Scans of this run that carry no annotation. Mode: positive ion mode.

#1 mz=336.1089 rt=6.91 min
[90.9377,1285] | [104.9562,10000] | [172.9553,709] | [184.8638,2245] | [186.9707,2448] | [336.1094,6997]

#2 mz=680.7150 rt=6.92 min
[184.8648,2227] | [228.9634,1913] | [242.8287,787] | [268.9799,1125] | [284.8018,1631] | [302.8114,855] | [346.7823,832] | [366.8098,1507] |
[378.9603,967] | [392.9792,1001] | [409.2602,923] | [492.7436,776] | [519.2539,7008] | [520.2556,1732] | [552.3303,821] | [599.9731,776] |
[665.9475,2734] | [666.2026,2204] | [666.4477,2362] | [677.2144,1181] | [677.4727,2486] | [677.9545,1192] | [680.7138,10000]

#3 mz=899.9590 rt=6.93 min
[184.8639,430] | [186.0964,399] | [228.9582,573] | [348.8916,363] | [438.2807,845] | [446.7024,507] | [467.3192,389] | [554.8808,410] |
[583.8850,435] | [671.4696,358] | [699.4724,353] | [856.1036,343] | [860.0831,466] | [863.0934,445] | [863.5995,368] | [880.2729,3679] |
[880.6135,4272] | [880.9470,3193] | [881.2787,1581] | [881.3566,399] | [881.6129,1121] | [883.6263,461] | [883.8513,420] | [884.1081,635] |
[895.9543,435] | [896.3052,727] | [896.6265,629] | [897.3334,368] | [897.5627,353] | [897.6165,404] | [898.3632,916] | [899.9618,10000]

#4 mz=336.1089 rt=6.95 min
[90.9378,823] | [104.9563,10000] | [172.9532,931] | [184.8648,1815] | [185.8639,538] | [186.9699,2739] | [308.0732,817] | [336.1079,7637]

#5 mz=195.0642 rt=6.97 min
[81.0047,422] | [83.0202,1193] | [110.0359,2024] | [123.0089,1259] | [138.0354,10000] | [195.0639,2123]

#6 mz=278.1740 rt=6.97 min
[84.0400,418] | [91.0158,3162] | [103.0168,599] | [105.0341,5317] | [115.0193,1824] | [117.0359,4443] | [118.0398,517] | [129.0372,1188] |
[141.0396,744] | [153.0424,687] | [155.0580,3435] | [178.0523,2289] | [179.0588,3193] | [180.0636,609] | [190.0536,764] | [191.0612,10000] |
[192.0673,2262] | [193.0763,1880] | [203.0632,2174] | [204.0685,2949] | [205.0784,4851] | [206.0784,542] | [217.0783,671] | [218.0880,5220] |
[219.0921,1095] | [233.1117,5205] | [234.1201,667] | [278.1758,2375]

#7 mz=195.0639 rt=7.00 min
[83.0200,715] | [110.0358,1959] | [123.0094,898] | [138.0353,10000] | [139.0378,547] | [195.0626,2410]

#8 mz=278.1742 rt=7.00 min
[91.0160,4375] | [105.0339,4712] | [115.0203,651] | [117.0355,6006] | [118.0376,820] | [129.0372,2234] | [130.0391,569] | [141.0388,1108] |
[142.0469,657] | [155.0291,632] | [155.0570,4924] | [178.0522,1996] | [179.0583,2272] | [190.0548,645] | [191.0614,10000] | [192.0687,2384] |
[193.0735,1283] | [202.0535,551] | [203.0628,5215] | [204.0706,3147] | [205.0781,5459] | [207.0913,845] | [217.0810,1195] | [218.0876,7935] |
[219.0928,1039] | [231.0915,463] | [233.1118,5269] | [234.1142,607] | [278.1735,1865]

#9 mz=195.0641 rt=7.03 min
[83.0200,627] | [110.0354,2366] | [123.0093,1282] | [138.0355,10000] | [195.0643,3723]

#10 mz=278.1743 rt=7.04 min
[91.0154,4680] | [103.0181,645] | [105.0340,5674] | [115.0204,878] | [117.0359,7808] | [118.0388,833] | [128.0294,585] | [128.9237,652] |
[129.0367,3384] | [153.0420,578] | [155.0563,4089] | [178.0511,3909] | [179.0588,3699] | [190.0529,908] | [191.0618,10000] | [192.0666,2483] |
[193.0756,2393] | [202.0583,525] | [203.0619,3572] | [204.0709,4365] | [205.0776,6851] | [206.0789,1042] | [217.0768,1245] | [218.0871,6968] |
[219.0881,1598] | [231.0898,765] | [233.1128,6821] | [234.1129,803] | [278.1741,3113]

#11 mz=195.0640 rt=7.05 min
[70.0223,403] | [83.0193,702] | [109.0049,488] | [110.0365,2759] | [123.0092,1605] | [138.0352,10000] | [195.0631,3711]

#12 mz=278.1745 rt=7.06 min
[71.9400,518] | [91.0160,3704] | [105.0331,5356] | [106.0339,438] | [115.0203,2084] | [117.0368,5522] | [118.0400,597] | [128.9214,524] |
[129.0384,1984] | [141.0389,995] | [155.0583,3186] | [156.0591,511] | [165.0434,617] | [178.0527,1984] | [179.0585,4036] | [180.0655,511] |
[190.0515,1082] | [191.0618,10000] | [192.0658,2296] | [193.0777,1838] | [203.0623,2277] | [204.0710,3762] | [205.0782,5669] | [206.0828,1174] |
[216.0678,591] | [217.0809,776] | [218.0885,6602] | [219.0907,1002] | [231.0980,909] | [233.1128,7563] | [234.1143,1321] | [235.1176,471] |
[278.1754,3577]

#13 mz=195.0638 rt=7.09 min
[83.0211,1099] | [109.0062,440] | [110.0366,2333] | [123.0091,1442] | [138.0352,10000] | [139.0410,481] | [195.0643,2104]

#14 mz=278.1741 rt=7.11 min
[84.0416,697] | [91.0149,6401] | [103.0162,481] | [105.0340,8267] | [115.0201,1107] | [117.0364,8110] | [118.0399,625] | [129.0373,3743] |
[130.0446,884] | [141.0397,582] | [153.0381,690] | [155.0574,5103] | [156.0588,603] | [178.0510,2981] | [179.0604,2751] | [191.0616,10000] |
[192.0677,1875] | [193.0742,2234] | [202.0578,489] | [203.0631,2810] | [204.0686,2148] | [205.0779,7363] | [206.0802,797] | [207.0917,955] |
[216.0727,575] | [217.0783,2284] | [218.0883,6694] | [219.0891,747] | [233.1111,8062] | [234.1132,970] | [278.1736,1509]

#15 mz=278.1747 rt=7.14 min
[70.0234,501] | [84.0381,795] | [91.0153,6147] | [105.0329,5273] | [115.0195,1031] | [117.0361,6650] | [128.0292,695] | [128.9204,537] |
[129.0369,2219] | [130.0405,651] | [141.0391,1124] | [154.0459,551] | [155.0556,3987] | [165.0440,637] | [178.0511,3694] | [179.0597,3523] |
[190.0507,759] | [191.0612,10000] | [192.0680,3228] | [193.0759,472] | [203.0630,3357] | [204.0701,2993] | [205.0774,5464] | [206.0817,623] |
[217.0812,1038] | [218.0876,6470] | [219.0913,2062] | [233.1130,6392] | [234.1214,730] | [235.1162,487] | [278.1754,3242]

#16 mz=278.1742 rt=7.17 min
[91.0156,7700] | [105.0339,6982] | [115.0212,2183] | [117.0356,7173] | [118.0391,532] | [129.0376,3223] | [130.0396,563] | [141.0386,1008] |
[153.0427,555] | [155.0561,4714] | [156.0600,1024] | [178.0516,4556] | [179.0592,5674] | [190.0449,524] | [191.0616,10000] | [192.0660,2158] |
[193.0784,2898] | [203.0614,4221] | [204.0696,4492] | [205.0785,8315] | [215.0632,635] | [217.0799,1548] | [218.0874,8096] | [219.0891,1460] |
[231.0987,1000] | [233.1136,7402] | [234.1159,1738] | [278.1742,3738]

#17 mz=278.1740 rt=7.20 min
[79.0136,649] | [84.0416,661] | [91.0153,4299] | [103.0172,437] | [105.0338,6846] | [115.0193,2158] | [117.0351,5581] | [118.0379,1029] |
[129.0374,3250] | [141.0399,773] | [142.0475,443] | [153.0403,474] | [155.0571,4524] | [156.0607,668] | [178.0516,2812] | [179.0601,4248] |
[180.0634,455] | [190.0524,637] | [191.0610,10000] | [192.0674,1890] | [193.0761,1541] | [202.0554,443] | [203.0620,1498] | [204.0710,3381] |
[205.0778,6846] | [207.0904,499] | [216.0725,474] | [217.0803,1398] | [218.0872,6465] | [219.0935,948] | [233.1121,5625] | [234.1156,1316] |
[278.1739,3169]

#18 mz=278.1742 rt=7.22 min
[91.0157,4487] | [92.0184,493] | [105.0337,4741] | [115.0201,795] | [117.0365,5508] | [128.9210,561] | [129.0376,1973] | [141.0396,962] |
[153.0405,543] | [155.0580,3477] | [156.0593,413] | [178.0528,2318] | [179.0585,3201] | [184.8638,407] | [190.0533,820] | [191.0618,10000] |
[192.0680,2053] | [193.0767,2120] | [202.0571,586] | [203.0635,2781] | [204.0699,4519] | [205.0782,5215] | [206.0832,487] | [217.0826,820] |
[218.0880,5439] | [219.0956,1110] | [231.0948,543] | [233.1131,4851] | [234.1156,648] | [278.1752,2502]

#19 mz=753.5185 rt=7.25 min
[88.0716,848] | [104.9576,481] | [184.8626,958] | [228.9621,439] | [366.8100,544] | [438.2838,460] | [519.2643,1177] | [587.5441,1240] |
[685.4371,3611] | [686.4413,1376] | [695.2217,1110] | [695.4660,1000] | [695.7341,439] | [699.4738,443] | [702.4844,464] | [706.2343,481] |
[709.4846,1654] | [709.7392,1675] | [709.9830,1565] | [710.2395,1173] | [713.7330,494] | [717.4874,426] | [720.7487,460] | [735.2489,477] |
[739.2520,532] | [739.5023,747] | [749.9108,490] | [750.0046,1089] | [750.2638,3176] | [750.5104,4514] | [750.7614,1941] | [750.8972,430] |
[751.0156,696] | [751.2626,561] | [751.5260,654] | [753.5209,10000]

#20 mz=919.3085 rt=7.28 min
[157.0729,295] | [186.9729,379] | [254.9645,335] | [268.9846,277] | [447.2892,313] | [467.2996,386] | [525.8498,361] | [554.3753,277] |
[670.4614,430] | [728.9943,281] | [753.5060,339] | [826.8278,299] | [832.5632,284] | [841.8137,277] | [842.5775,273] | [870.8585,408] |
[873.6030,281] | [877.8399,277] | [878.1025,288] | [880.2836,321] | [880.6162,580] | [880.9363,284] | [881.2701,357] | [883.8658,405] |
[884.1180,995] | [884.6275,284] | [898.3811,379] | [899.6262,2230] | [899.9554,1852] | [900.2929,1122] | [900.6301,565] | [900.9670,823] |
[901.2990,310] | [915.3008,299] | [915.6433,609] | [919.3066,10000]

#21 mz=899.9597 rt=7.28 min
[117.0582,230] | [254.9656,236] | [409.2569,233] | [438.2791,364] | [467.3021,263] | [525.3503,305] | [554.3702,361] | [583.3893,403] |
[815.0589,248] | [852.0867,296] | [852.5705,415] | [852.8271,344] | [853.3208,352] | [854.8472,260] | [856.5978,314] | [867.0976,349] |
[880.2839,3057] | [880.6135,3770] | [880.7640,290] | [880.9473,2166] | [881.2804,1389] | [881.6179,828] | [881.9464,320] | [882.1012,233] |
[882.2852,230] | [883.6182,305] | [883.8151,248] | [883.8710,544] | [884.1246,588] | [884.3635,508] | [896.2850,346] | [897.3339,302] |
[897.6006,496] | [898.1276,475] | [898.3749,1010] | [899.9600,10000]

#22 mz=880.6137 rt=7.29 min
[175.1061,172] | [186.1011,160] | [186.9733,182] | [217.0496,124] | [313.1994,127] | [409.2550,173] | [438.2756,161] | [467.3004,141] |
[493.6510,135] | [496.3288,201] | [496.8213,141] | [532.0179,125] | [612.9152,116] | [641.9294,121] | [670.4584,125] | [685.4490,151] |
[699.4775,132] | [799.2997,113] | [837.8140,167] | [838.3055,124] | [841.3196,134] | [841.5786,231] | [841.8214,154] | [863.6009,113] |
[877.5890,161] | [877.8492,150] | [878.0945,366] | [878.3657,194] | [878.5945,247] | [878.8533,271] | [879.0762,154] | [880.6144,10000]

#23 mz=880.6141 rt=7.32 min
[233.1563,160] | [380.2337,213] | [447.2861,151] | [467.3019,339] | [467.8011,194] | [496.3240,239] | [496.8255,168] | [525.3505,213] |
[525.8473,174] | [554.8707,196] | [583.3895,183] | [612.4088,266] | [641.4377,169] | [670.4568,179] | [699.9767,137] | [728.5005,144] |
[795.5433,223] | [815.8234,138] | [816.0552,145] | [820.0540,166] | [834.5634,260] | [837.0822,170] | [837.8172,273] | [841.3321,130] |
[841.8242,167] | [860.0820,132] | [869.1108,147] | [877.5933,170] | [877.8502,239] | [878.0981,316] | [878.3453,385] | [878.6041,336] |
[880.6147,10000]

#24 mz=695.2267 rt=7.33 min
[172.9534,204] | [186.9699,517] | [204.8949,260] | [228.9615,345] | [266.8740,244] | [284.7964,340] | [380.2347,292] | [380.7361,317] |
[396.9144,306] | [409.2554,188] | [438.2779,430] | [447.2872,264] | [454.9590,234] | [496.3277,315] | [519.2570,188] | [525.3508,184] |
[551.3697,175] | [583.9000,232] | [670.9513,221] | [671.4584,181] | [679.4858,230] | [680.2084,186] | [680.4557,875] | [680.7141,908] |
[680.9563,549] | [681.2178,377] | [681.7235,191] | [691.4526,227] | [691.7245,1952] | [691.9683,1447] | [692.2240,820] | [692.4698,799] |
[692.7252,480] | [692.9696,312] | [693.2174,257] | [695.2259,10000]

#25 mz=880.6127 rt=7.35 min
[117.0578,161] | [389.2400,183] | [467.8051,155] | [495.3211,168] | [496.3259,198] | [525.3497,219] | [525.8411,141] | [554.3677,251] |
[583.3882,164] | [583.8957,139] | [612.4144,137] | [641.4500,170] | [641.9333,146] | [670.4550,144] | [679.4609,133] | [790.5338,147] |
[795.5458,157] | [819.8077,144] | [837.5717,192] | [841.3216,275] | [841.5826,145] | [841.8259,150] | [842.0582,146] | [859.8393,134] |
[863.8242,140] | [877.5905,159] | [877.8475,205] | [878.0966,375] | [878.3407,323] | [878.5976,248] | [878.8477,247] | [878.9595,137] |
[880.6135,10000]

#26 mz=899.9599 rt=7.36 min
[157.0747,243] | [186.0998,255] | [268.9819,243] | [380.2333,258] | [467.2981,340] | [467.7945,308] | [496.3274,348] | [525.8469,255] |
[583.3972,275] | [787.5620,325] | [841.5685,290] | [841.8206,250] | [842.2469,333] | [852.3319,260] | [852.5719,278] | [852.8297,547] |
[853.0844,323] | [853.5836,298] | [859.8215,247] | [880.2789,3164] | [880.6134,3269] | [880.9489,2827] | [881.2800,1431] | [881.6158,1063] |
[881.9762,398] | [882.2705,253] | [883.6137,680] | [883.8602,790] | [884.1166,648] | [884.3694,782] | [896.1329,352] | [897.1000,260] |
[897.6006,268] | [898.0997,352] | [898.3713,805] | [899.9611,10000]

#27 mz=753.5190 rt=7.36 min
[88.0715,765] | [184.8626,959] | [254.9648,806] | [268.9816,685] | [409.2592,709] | [519.2620,1136] | [520.2623,564] | [587.5533,1185] |
[685.4404,1865] | [686.4404,1249] | [687.4377,548] | [691.7170,560] | [694.9808,983] | [695.2397,786] | [695.4815,967] | [709.4912,475] |
[709.7356,2103] | [709.9807,1072] | [710.4991,512] | [713.4884,528] | [721.0082,471] | [731.7416,762] | [735.2472,580] | [739.2532,665] |
[739.7531,500] | [742.5040,492] | [749.9042,508] | [750.0105,2233] | [750.2620,3896] | [750.3276,580] | [750.5093,3247] | [750.7628,2751] |
[751.0153,1140] | [751.2709,725] | [751.4921,524] | [753.5184,10000]

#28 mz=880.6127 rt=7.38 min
[175.1065,129] | [186.1003,156] | [228.9652,205] | [380.2390,130] | [409.2577,169] | [438.2769,182] | [467.3030,253] | [467.8089,255] |
[496.3250,262] | [525.3458,214] | [525.8505,142] | [554.3702,168] | [554.8611,133] | [583.3940,121] | [583.9047,136] | [642.4345,199] |
[699.4703,199] | [816.0637,172] | [837.5677,228] | [837.8224,179] | [838.0781,137] | [841.3236,179] | [841.5608,148] | [841.8195,254] |
[853.5982,137] | [877.6014,124] | [877.8539,347] | [878.0936,319] | [878.3498,442] | [878.6005,187] | [879.0817,172] | [880.6132,10000]

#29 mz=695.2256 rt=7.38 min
[104.9558,376] | [172.9542,152] | [176.0418,184] | [184.8605,297] | [186.0958,146] | [186.9723,592] | [214.9438,184] | [228.9636,475] |
[254.9623,293] | [268.9821,232] | [313.1880,156] | [378.9684,242] | [438.2769,388] | [438.7816,210] | [467.3048,342] | [496.3268,216] |
[519.2629,232] | [545.3605,192] | [554.3671,146] | [583.3863,396] | [583.8912,226] | [612.4229,154] | [666.2106,152] | [670.4603,148] |
[680.2070,176] | [680.4719,251] | [680.7149,1067] | [680.9639,784] | [681.2180,473] | [691.4780,430] | [691.7200,1359] | [691.9706,1750] |
[692.2198,992] | [692.4755,390] | [692.7249,287] | [695.2253,10000]

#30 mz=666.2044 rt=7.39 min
[104.9583,618] | [132.9573,365] | [172.9521,329] | [176.0394,862] | [184.8632,520] | [186.9704,631] | [214.9587,391] | [228.9635,836] |
[235.9691,311] | [254.9656,894] | [266.8753,858] | [268.9829,1232] | [344.7953,311] | [348.8836,436] | [366.8048,316] | [439.1974,320] |
[467.3055,480] | [493.3287,302] | [495.2666,1534] | [496.2715,533] | [497.3333,325] | [519.2568,4402] | [520.2594,1138] | [551.3378,533] |
[552.3285,365] | [583.3759,311] | [587.5514,671] | [588.5555,493] | [607.3890,329] | [612.4130,378] | [627.2856,356] | [645.3435,409] |
[663.3348,645] | [663.4456,649] | [664.4490,467] | [666.2048,10000]

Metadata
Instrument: impact HD
Preparation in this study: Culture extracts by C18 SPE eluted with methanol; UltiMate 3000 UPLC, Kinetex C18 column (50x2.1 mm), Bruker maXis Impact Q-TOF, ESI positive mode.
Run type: pooled QC
Dataset: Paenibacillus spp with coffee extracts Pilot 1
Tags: Paenibacillus, Coffee
Accession: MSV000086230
